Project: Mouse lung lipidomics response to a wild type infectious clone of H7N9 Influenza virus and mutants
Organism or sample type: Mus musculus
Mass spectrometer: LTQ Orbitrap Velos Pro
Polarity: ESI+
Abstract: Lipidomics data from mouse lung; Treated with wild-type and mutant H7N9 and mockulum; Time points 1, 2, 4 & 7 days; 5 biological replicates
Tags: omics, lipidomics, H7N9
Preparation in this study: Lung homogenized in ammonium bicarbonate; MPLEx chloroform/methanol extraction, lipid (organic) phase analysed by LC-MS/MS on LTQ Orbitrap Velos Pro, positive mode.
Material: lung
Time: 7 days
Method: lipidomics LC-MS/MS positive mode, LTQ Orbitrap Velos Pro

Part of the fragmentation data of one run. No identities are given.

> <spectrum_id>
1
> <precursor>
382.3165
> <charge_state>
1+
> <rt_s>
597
# m/e	INTENSITY
103.0378	10000
175.0408	5010
309.6930	228
319.3228	983
322.0480	297
322.9456	239
337.2453	3145
346.3251	243
364.2588	2350
365.2794	1087

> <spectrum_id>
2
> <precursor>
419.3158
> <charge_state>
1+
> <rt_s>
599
# m/e	INTENSITY
111.0954	227
127.0467	6689
148.9895	939
165.0480	222
197.1105	305
220.0245	250
261.1132	421
265.3165	1312
274.2803	842
275.0766	10000
293.2109	4136
298.0286	297
341.8005	242
346.0541	209
355.4325	201
356.2727	501
359.1473	825
373.4348	768
374.2639	1209
377.1605	581
384.1032	280
387.2587	276
401.2591	3391
402.1270	1236
411.3054	429

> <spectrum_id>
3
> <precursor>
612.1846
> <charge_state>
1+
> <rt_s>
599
# m/e	INTENSITY
149.0445	2122
151.0419	608
167.0552	344
221.0843	3071
222.0854	860
223.0817	917
239.0940	1074
240.0936	379
241.0919	546
281.0509	1205
282.0525	535
283.0479	1037
285.0096	2515
286.0096	1262
287.0067	2314
299.0612	1847
300.0612	396
301.0598	1035
355.0695	5469
356.0702	3335
357.0674	10000
400.9837	599
401.9845	504
402.9839	1060
415.0380	453
417.0317	1067
420.9917	738
595.1669	350

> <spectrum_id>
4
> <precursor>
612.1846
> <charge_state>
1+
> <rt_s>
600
# m/e	INTENSITY
221.0471	410
281.1271	484
283.0571	523
339.2808	256
355.0441	4702
356.0927	3916
357.0613	10000
371.0358	568
373.1584	421
385.2393	249
427.3562	210
491.0367	210
526.7740	217
531.3767	323
549.1640	761
552.2953	280
556.3299	275
567.2623	993
579.2588	759
594.2332	1528
595.1920	6323
603.6671	235

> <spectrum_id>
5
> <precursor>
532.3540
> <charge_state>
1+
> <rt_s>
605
# m/e	INTENSITY
319.1090	483
375.1720	10000
431.2344	6226
487.2967	1638

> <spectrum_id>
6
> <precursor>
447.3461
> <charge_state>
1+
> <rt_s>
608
# m/e	INTENSITY
141.0819	6455
149.0659	713
239.1397	206
273.2440	3281
288.0965	369
289.1917	10000
307.2396	3794
311.3352	689
327.3833	325
335.2155	292
342.1649	363
353.2595	1624
354.2980	539
359.2576	326
384.4034	524
386.9829	351
389.1146	547
391.2509	2817
392.2831	681
402.2379	840
403.2875	291
404.1120	343
429.2934	2866
430.0925	937
431.1221	7944

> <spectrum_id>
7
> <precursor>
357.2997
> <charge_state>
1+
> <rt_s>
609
# m/e	INTENSITY
113.1125	872
114.9991	4202
132.9815	1869
179.1607	282
200.0120	508
227.0968	936
245.1277	10000
245.9059	261
266.9560	295
268.9692	473
292.2664	276
294.0659	597
295.1441	815
296.2336	363
297.1622	999
298.0684	428
298.9695	564
301.1034	291
311.2212	880
312.2264	1608
313.2209	671
314.1771	284
315.8006	375
316.9265	325
325.3801	349
339.2244	3108
340.3109	1224
341.0603	290

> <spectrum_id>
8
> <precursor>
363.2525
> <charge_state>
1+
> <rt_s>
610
# m/e	INTENSITY
99.1057	4832
137.1324	243
149.0429	2118
195.1364	207
207.1829	254
223.1573	201
247.0235	10000
247.8915	203
251.1083	342
263.2529	249
265.2291	2238
271.9073	285
281.0794	366
289.2948	206
299.2147	273
303.1293	764
304.1767	358
305.2422	943
307.1735	411
318.1325	423
319.2097	388
319.8960	274
321.2331	291
335.2437	527
345.2743	4204
346.2151	1094
347.0602	300

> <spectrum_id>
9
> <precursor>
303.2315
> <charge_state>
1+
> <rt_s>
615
# m/e	INTENSITY
137.0501	273
149.1817	282
161.1259	205
167.1694	231
173.1815	228
175.1165	282
183.0497	358
187.1278	352
189.1061	293
197.1290	294
201.1104	1147
203.2280	286
207.1653	217
215.1824	311
217.2395	241
219.0523	461
233.1126	564
241.1955	321
243.1846	538
247.2212	505
257.2142	815
257.9823	248
261.2491	249
262.0060	215
267.1723	3064
285.2346	10000
286.1943	516

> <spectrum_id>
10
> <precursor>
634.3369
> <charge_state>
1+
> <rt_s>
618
# m/e	INTENSITY
141.1105	559
465.2648	261
494.1365	543
506.1703	2595
520.2386	5171
532.2646	1014
551.3535	2598
563.3602	294
565.2974	10000
566.3849	791
589.4081	231
603.2555	425
616.3237	503
617.3705	2063

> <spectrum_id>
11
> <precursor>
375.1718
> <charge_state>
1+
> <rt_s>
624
# m/e	INTENSITY
263.0465	5107
319.1092	10000
375.1719	5195

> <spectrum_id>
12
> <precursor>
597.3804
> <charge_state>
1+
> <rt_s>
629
# m/e	INTENSITY
268.2785	1876
340.3221	1832
394.1079	3062
454.4990	2115
481.1190	1890
486.0983	1581
509.3815	2510
510.5942	2666
512.7706	2549
516.6274	3467
521.5606	2605
525.5255	1957
534.4802	2006
537.0792	5049
538.9085	4856
541.2194	10000
549.6638	2380
552.3403	7319
553.6478	2020
554.5952	2411
555.6744	2336
561.5703	3958
562.2860	2822
564.3660	1643
567.6555	3687
578.9183	5898
579.5214	4763
580.2332	6577

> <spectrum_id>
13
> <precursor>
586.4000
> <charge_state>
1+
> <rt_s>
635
# m/e	INTENSITY
177.2107	404
237.1039	419
263.1252	349
348.1647	395
407.3403	496
431.2310	2070
447.4264	405
465.7365	454
466.9115	778
481.2738	406
487.2861	10000
488.2614	373
502.0388	529
505.2098	390
512.4938	496
523.2718	2349
524.9228	750
525.8340	361
526.4489	1674
528.6465	390
530.2457	501
541.4298	3479
545.3792	740
550.1229	670
556.4380	382
565.8657	331
568.4167	1270
569.5547	1573

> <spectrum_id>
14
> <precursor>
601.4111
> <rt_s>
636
# m/e	INTENSITY
91.0822	480
115.1229	10000
164.0134	469
198.9739	2411
200.0444	506
258.0057	487
327.2503	439
340.1824	497
381.1148	522
399.9830	536
448.4716	538
462.4169	716
509.2031	3184

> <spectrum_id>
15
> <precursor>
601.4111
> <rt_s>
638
# m/e	INTENSITY
182.1290	840
199.0305	2059
222.1498	921
265.1743	1013
277.1107	967
281.0415	916
294.2726	1154
305.2994	836
311.2840	933
488.2622	1207
493.6996	958
502.5489	1454
503.3373	1526
509.2956	10000
510.2907	1544
520.2977	3420
527.3711	1289
538.4824	1464
541.3799	1697
543.3267	2839
545.3255	2302
555.9069	3315
556.5974	2440
559.3921	1421
566.2178	1329
583.1870	3027
584.4272	4636
601.4086	7993

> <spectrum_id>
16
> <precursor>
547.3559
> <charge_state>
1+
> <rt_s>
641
# m/e	INTENSITY
362.1943	920
405.3886	1017
471.1136	206
487.1348	2065
488.3062	984
489.2425	798
501.4568	740
502.2526	10000
529.2916	1887
530.3634	230

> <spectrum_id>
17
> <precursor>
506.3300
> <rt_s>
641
# m/e	INTENSITY
353.1862	815
375.1713	428
376.1753	2260
377.1781	3247
405.1576	479
432.2374	1205
433.2402	4346
461.2209	10000
489.3030	2433

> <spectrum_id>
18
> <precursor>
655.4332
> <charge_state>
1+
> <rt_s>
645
# m/e	INTENSITY
171.1575	218
179.0702	326
195.1962	230
297.2312	257
335.3007	251
387.2809	257
461.3211	1588
470.4982	226
512.4409	225
531.4963	320
537.2650	388
545.4574	10000
546.4887	321
557.3922	461
563.6025	347
592.3675	427
595.4229	370
596.4368	279
597.4618	4307
599.2620	1921
600.4710	354
607.5878	428
610.2572	981
611.5599	222
619.2976	438
637.3933	1466
638.5258	359
646.5432	297

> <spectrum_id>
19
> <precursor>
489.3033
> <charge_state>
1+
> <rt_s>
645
# m/e	INTENSITY
319.1095	479
320.1125	1512
321.1145	1343
375.1714	933
376.1752	6123
377.1781	10000
432.2339	295
433.2406	1556

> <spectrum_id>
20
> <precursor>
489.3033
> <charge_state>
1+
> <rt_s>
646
# m/e	INTENSITY
376.1873	593
377.1721	1097
431.2014	251
432.2589	3040
433.2596	10000

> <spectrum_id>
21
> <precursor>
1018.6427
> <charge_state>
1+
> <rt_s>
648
# m/e	INTENSITY
311.2566	1321
395.3202	2098
530.4120	1789
531.3301	10000
532.3357	6104
567.5311	1021
589.1614	1130
598.1031	1118
707.5525	1249
708.2925	2367
712.3861	2658
787.2504	1998
810.6316	2570
829.6245	1182
851.7302	3383
852.5975	1295
860.6411	2458
878.6838	4884
888.7891	1723
926.6666	5885
930.8683	3274
931.7443	4026
935.5701	2267
958.7378	948
973.1985	1908
996.0179	1112
1000.5159	4655
1001.5579	4669

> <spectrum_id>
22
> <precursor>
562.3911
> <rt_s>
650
# m/e	INTENSITY
151.1040	555
307.0291	776
390.8205	645
403.2949	629
431.4542	1375
432.4709	573
458.8351	644
461.2249	1191
463.3362	698
471.3491	903
474.3776	757
481.3215	731
487.3678	10000
489.2418	1864
499.4683	2269
500.9905	647
502.3471	1235
505.4044	1271
506.3377	1205
517.3517	9668
518.1000	721
519.3149	673
520.3755	1132
527.4160	786
530.5725	597
531.3321	1089
544.2385	4141
545.2379	1871

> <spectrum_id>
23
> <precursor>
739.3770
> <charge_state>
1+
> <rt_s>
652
# m/e	INTENSITY
155.1311	4458
209.2156	2592
312.3024	2786
319.2367	2989
374.1122	3672
375.1455	3013
473.1147	3009
483.3185	3821
493.3156	3679
535.4192	2167
545.4579	2788
549.3464	3158
554.5450	6125
589.3550	2882
599.6185	2728
625.2654	2808
633.5104	2525
634.2877	2699
641.5185	10000
653.7108	2180
656.9950	3478
658.5371	3946
676.5703	3670
695.3125	4308
707.5404	3422
720.8716	7455
721.6234	5737
722.4736	4643

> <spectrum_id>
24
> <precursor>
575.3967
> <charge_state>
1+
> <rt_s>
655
# m/e	INTENSITY
136.9716	496
263.2376	596
326.9988	456
357.1766	1409
369.2124	1201
390.4691	538
411.3743	653
429.4865	554
432.4216	701
447.2711	577
477.4438	626
483.2713	522
487.5737	1670
488.3452	10000
490.5959	651
501.3673	744
502.4052	553
512.4101	484
515.2814	853
517.8834	695
529.4330	558
530.4579	1700
533.3868	836
545.3588	551
557.4156	5771
558.0620	937
558.9881	479
570.7817	476

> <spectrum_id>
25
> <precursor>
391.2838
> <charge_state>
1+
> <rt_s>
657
# m/e	INTENSITY
113.0502	3503
148.9365	10000
166.9166	1396
261.0848	2136
279.0760	8584
335.1255	599
346.1111	226
373.2628	576
374.2498	306

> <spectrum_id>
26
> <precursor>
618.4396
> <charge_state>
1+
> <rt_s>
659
# m/e	INTENSITY
132.0789	3748
285.3365	473
369.1953	635
377.0853	483
461.1949	768
487.3908	768
491.3731	452
501.1604	846
518.5860	463
519.3421	3079
520.5197	615
533.2201	546
537.4650	1520
543.8313	895
545.5378	977
546.4271	643
555.3282	2261
557.6957	609
558.8152	1193
560.2448	10000
562.4629	518
573.2984	3479
574.1565	967
577.2059	751
583.3831	905
600.4874	2983
601.4326	1671
610.1709	789

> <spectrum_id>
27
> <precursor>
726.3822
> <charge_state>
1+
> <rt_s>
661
# m/e	INTENSITY
249.1029	1415
279.0344	1138
365.2560	1611
462.2925	1396
495.5042	1748
532.4472	2013
560.7821	1361
573.3710	1362
585.6494	1228
606.8223	1230
612.2962	1628
627.5522	1901
628.5266	1993
639.5879	3325
642.1658	1221
645.4725	2372
646.6548	1210
652.3812	1296
655.4559	1622
656.8282	4187
663.3583	5547
667.4138	1390
681.4880	5747
688.7432	1779
690.2522	2308
697.5358	2830
708.3116	10000
709.3809	2668

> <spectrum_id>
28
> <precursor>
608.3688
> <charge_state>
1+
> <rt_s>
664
# m/e	INTENSITY
215.1163	949
337.4069	1071
347.3421	952
423.3394	1022
433.1970	1328
473.4491	1365
478.3874	1510
486.8365	1580
507.3360	1823
509.6516	1114
510.5468	2832
520.4441	1735
527.3078	2745
533.0866	1681
537.2680	1091
545.4906	1776
549.3168	1537
550.4326	2310
551.4331	1728
552.2899	1354
563.3351	2903
567.1350	1907
572.4336	1969
577.3983	1603
590.3190	7862
591.1353	10000
592.0185	979
606.0236	1045

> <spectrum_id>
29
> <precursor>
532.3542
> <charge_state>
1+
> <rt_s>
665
# m/e	INTENSITY
319.1093	423
375.1719	10000
431.2343	7812
487.2966	2698
532.3556	450

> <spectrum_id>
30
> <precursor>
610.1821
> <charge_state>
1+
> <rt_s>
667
# m/e	INTENSITY
149.0447	1982
167.0550	320
221.0839	3140
225.0428	217
239.0944	1311
266.9985	567
281.0507	1854
285.0093	3782
299.0615	1927
344.9755	665
355.0695	10000
400.9839	1266
415.0359	974
418.9956	604
425.3279	219

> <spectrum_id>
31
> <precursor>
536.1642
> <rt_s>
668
# m/e	INTENSITY
147.0658	471
149.0447	6914
167.0550	1588
184.0733	496
221.0845	1204
223.0631	917
225.0436	628
239.0927	439
281.0508	8809
299.0614	10000
326.9642	818
341.0181	912
344.9757	2974
359.0278	1499
375.1543	365
377.1778	1277
378.1800	1565
379.1834	699
415.0362	3115
433.2357	380
434.2479	615
435.2423	395

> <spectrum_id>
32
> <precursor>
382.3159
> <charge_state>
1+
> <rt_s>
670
# m/e	INTENSITY
103.0753	10000
123.0713	615
189.8046	615
206.1433	615
207.9514	608
216.9423	612
262.1713	554
307.0114	618
325.1764	1337
326.1846	1025
370.8630	651

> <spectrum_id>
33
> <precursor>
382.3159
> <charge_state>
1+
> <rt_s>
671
# m/e	INTENSITY
103.0481	10000
123.1638	202
175.0150	6211
177.0206	209
235.8877	221
263.1325	351
284.3322	221
295.2100	242
306.0895	459
319.2521	814
320.3779	349
321.0510	206
323.0945	489
324.4035	435
325.2335	642
326.1636	697
337.2302	3379
338.2209	221
339.0935	231
364.2061	4072
365.3067	1655

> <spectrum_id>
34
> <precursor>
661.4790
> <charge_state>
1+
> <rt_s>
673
# m/e	INTENSITY
173.9768	861
267.2213	333
306.9281	529
323.1485	419
333.1656	406
389.3829	302
415.4407	358
423.4683	327
476.3549	431
487.2441	738
545.4332	10000
551.2653	624
563.5393	1534
566.5188	310
574.2637	301
575.6993	533
586.0154	570
598.2968	437
600.4147	559
601.4703	786
602.3674	412
603.4059	5649
616.4044	1031
617.6060	438
631.6609	480
636.3905	313
643.4966	3491
644.3618	1667

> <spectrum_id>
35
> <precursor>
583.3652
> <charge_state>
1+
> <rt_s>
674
# m/e	INTENSITY
194.9798	372
313.2520	520
353.2115	265
377.4370	255
413.1982	356
413.8860	338
456.5358	279
477.3609	374
481.2982	3792
482.2625	10000
483.4661	278
495.2459	638
505.2276	267
507.3906	313
509.4627	266
510.3918	706
520.5759	512
523.2778	689
523.9750	316
525.3362	1154
526.3349	515
527.3838	3057
537.3208	576
538.3740	1603
539.1220	641
541.2039	286
565.3138	1642
566.1365	1102

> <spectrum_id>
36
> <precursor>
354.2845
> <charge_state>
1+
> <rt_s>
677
# m/e	INTENSITY
103.0594	10000
175.0769	6646
255.2046	235
309.1800	880
336.2933	1080
337.2150	2871

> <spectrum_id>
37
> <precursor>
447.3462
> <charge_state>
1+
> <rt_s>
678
# m/e	INTENSITY
99.1264	1520
141.0298	6338
149.0296	959
167.0668	314
211.0351	688
241.0021	869
273.1697	316
289.0605	10000
289.9047	273
297.1411	333
307.1175	3774
311.3447	2603
312.2630	361
334.7614	259
343.0630	406
365.3192	328
373.3847	275
384.2246	723
387.2812	628
389.2403	211
391.1251	2319
391.7889	305
402.0464	984
403.1692	589
404.0131	284
429.1998	2108
430.2988	643
431.0906	7612

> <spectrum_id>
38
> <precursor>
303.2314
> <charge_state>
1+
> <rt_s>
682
# m/e	INTENSITY
149.1291	243
161.1203	275
167.0814	372
175.2124	329
183.1149	295
187.1825	411
189.1703	318
197.1435	254
201.1303	1299
203.1502	223
205.0761	202
215.1144	299
219.1449	303
221.2463	270
233.1436	558
241.2199	202
243.1723	495
247.2581	320
257.2330	980
261.2343	213
267.2103	2927
285.2336	10000
286.2931	490

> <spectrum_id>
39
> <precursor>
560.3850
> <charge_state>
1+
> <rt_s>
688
# m/e	INTENSITY
203.1114	1744
257.2699	1646
339.3193	2277
343.2123	1232
356.1357	1696
366.2201	1147
381.1418	1766
388.4644	1779
390.1669	1469
403.2224	4346
405.1319	1730
430.3656	3289
439.2082	2559
455.1810	1407
460.5530	1499
481.3805	1271
484.3250	1526
485.3538	1338
487.2989	8252
497.3360	4241
501.4941	1537
514.0333	6440
515.4489	10000
516.8723	1320
522.2311	1503
528.4116	1853
542.2974	8657
543.2784	2524

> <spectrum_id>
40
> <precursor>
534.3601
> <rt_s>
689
# m/e	INTENSITY
195.0027	374
259.9873	209
375.1704	1187
376.1753	4016
377.1781	5308
381.1831	213
431.2397	352
432.2379	4143
433.2403	10000
488.2996	940
489.3032	6343
534.3616	2386

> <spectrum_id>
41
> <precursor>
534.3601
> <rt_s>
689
# m/e	INTENSITY
432.2457	1337
433.2310	1971
487.3471	306
488.3656	3740
489.2950	10000
490.0041	523

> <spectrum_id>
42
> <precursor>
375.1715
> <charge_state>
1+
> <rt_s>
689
# m/e	INTENSITY
263.0466	6094
319.1093	10000
375.1720	4375

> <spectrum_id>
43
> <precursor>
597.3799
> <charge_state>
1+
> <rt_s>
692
# m/e	INTENSITY
158.1116	1003
301.0148	1658
341.2830	2010
352.6931	1324
355.0607	1683
357.1227	2426
407.1968	1080
426.3271	1312
439.5077	1107
454.3991	1398
456.3125	1122
457.8667	1206
465.2772	2002
483.3990	1244
486.4703	1282
492.2627	1076
495.4045	2094
510.3220	1519
521.2971	2130
534.3024	5854
541.1749	1080
551.5361	2352
552.5917	6348
553.4341	2896
561.3251	3281
574.6991	1810
579.3298	10000
580.2682	5146

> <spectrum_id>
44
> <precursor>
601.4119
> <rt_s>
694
# m/e	INTENSITY
198.9633	1025
309.1987	2803
328.1912	1133
414.2675	978
416.4237	1805
452.1339	3242
460.3048	1216
487.5347	1099
488.4562	1451
498.3366	1036
502.3883	3069
509.2790	8013
516.1905	1737
520.3448	2235
524.7324	1660
527.2929	2084
538.5229	3069
542.3820	1083
543.2720	4102
545.2355	2710
546.6959	3191
553.5277	2164
555.8177	1600
556.4908	4529
557.7469	1919
583.4185	10000
584.4531	6865
592.5109	1175

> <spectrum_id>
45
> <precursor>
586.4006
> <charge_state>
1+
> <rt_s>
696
# m/e	INTENSITY
175.1897	756
244.1847	455
270.2363	552
323.2152	463
351.0580	548
361.2589	613
365.2192	500
383.1732	890
395.3551	786
431.3250	1750
455.6782	453
463.4070	899
486.3758	598
487.3674	8916
493.1802	551
494.9981	795
498.2458	607
505.3513	1689
523.3384	5303
526.3112	2812
527.5238	511
528.7429	1528
541.4337	3123
542.3043	534
545.3350	1059
568.5649	5161
569.4805	10000
577.5212	694

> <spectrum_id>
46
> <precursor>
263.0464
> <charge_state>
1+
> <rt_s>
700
# m/e	INTENSITY
105.0758	341
119.0430	218
123.1516	490
135.1517	765
137.0179	203
147.1745	349
161.1107	378
179.2115	424
181.1628	255
183.1159	465
187.1898	418
189.1860	468
203.1224	1087
207.1888	809
217.1846	287
218.2082	630
220.9570	955
222.0236	886
227.1380	370
235.1616	496
245.2000	10000

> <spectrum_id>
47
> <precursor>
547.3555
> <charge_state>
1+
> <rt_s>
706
# m/e	INTENSITY
266.3362	202
270.1891	293
286.1051	220
361.1939	375
362.2629	1954
365.0897	241
378.3355	268
388.1496	311
405.3140	373
442.2977	218
450.5274	611
455.3808	611
471.0966	219
484.2466	444
487.2766	1410
488.3780	670
489.3064	456
502.2262	10000
503.2505	348
504.1373	470
506.7368	212
511.1886	315
515.2682	307
529.2564	4385
530.3272	1544

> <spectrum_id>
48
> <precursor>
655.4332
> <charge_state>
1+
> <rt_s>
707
# m/e	INTENSITY
219.1679	253
267.3225	289
313.0903	201
342.1718	205
369.2675	384
389.4361	231
470.4663	493
517.3746	421
530.4493	231
543.3851	259
545.4282	10000
592.4288	256
595.0295	315
596.8998	1260
597.5314	3655
599.3148	3958
601.3751	207
607.2812	578
610.4690	622
637.3798	1482
646.3549	239

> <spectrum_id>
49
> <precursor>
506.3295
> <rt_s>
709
# m/e	INTENSITY
93.8870	290
97.0653	374
99.0434	383
112.9972	352
191.1401	356
211.2531	330
249.8344	343
258.1940	299
375.1736	574
376.1747	5015
377.1782	7471
387.1716	465
431.2407	385
432.2375	2842
433.2400	10000
443.2330	464
478.1360	324
489.3029	5327

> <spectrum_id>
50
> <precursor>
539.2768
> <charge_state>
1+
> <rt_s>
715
# m/e	INTENSITY
149.0446	3120
150.0441	991
151.0414	1425
155.0102	6128
199.1470	652
211.1482	637
213.1629	1157
227.1800	1332
229.0470	1119
241.1585	695
269.2259	2588
281.0504	1131
282.0521	2238
283.0482	2136
283.2412	866
284.0493	1403
293.2262	5273
299.0610	1925
300.0616	3101
301.0584	3113
302.0587	2554
311.2363	10000
347.9709	917
385.2729	6162
417.0345	1285
418.0335	3384
465.2380	677
539.2760	5889

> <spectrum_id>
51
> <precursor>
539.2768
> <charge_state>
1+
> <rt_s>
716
# m/e	INTENSITY
269.2018	414
281.0842	330
281.9951	789
283.1047	734
284.1101	552
293.1612	1592
311.1767	2357
341.3280	211
367.2504	302
385.2729	4412
465.2579	296
481.4150	262
494.8142	273
506.1089	4087
521.2879	3503
522.1776	10000
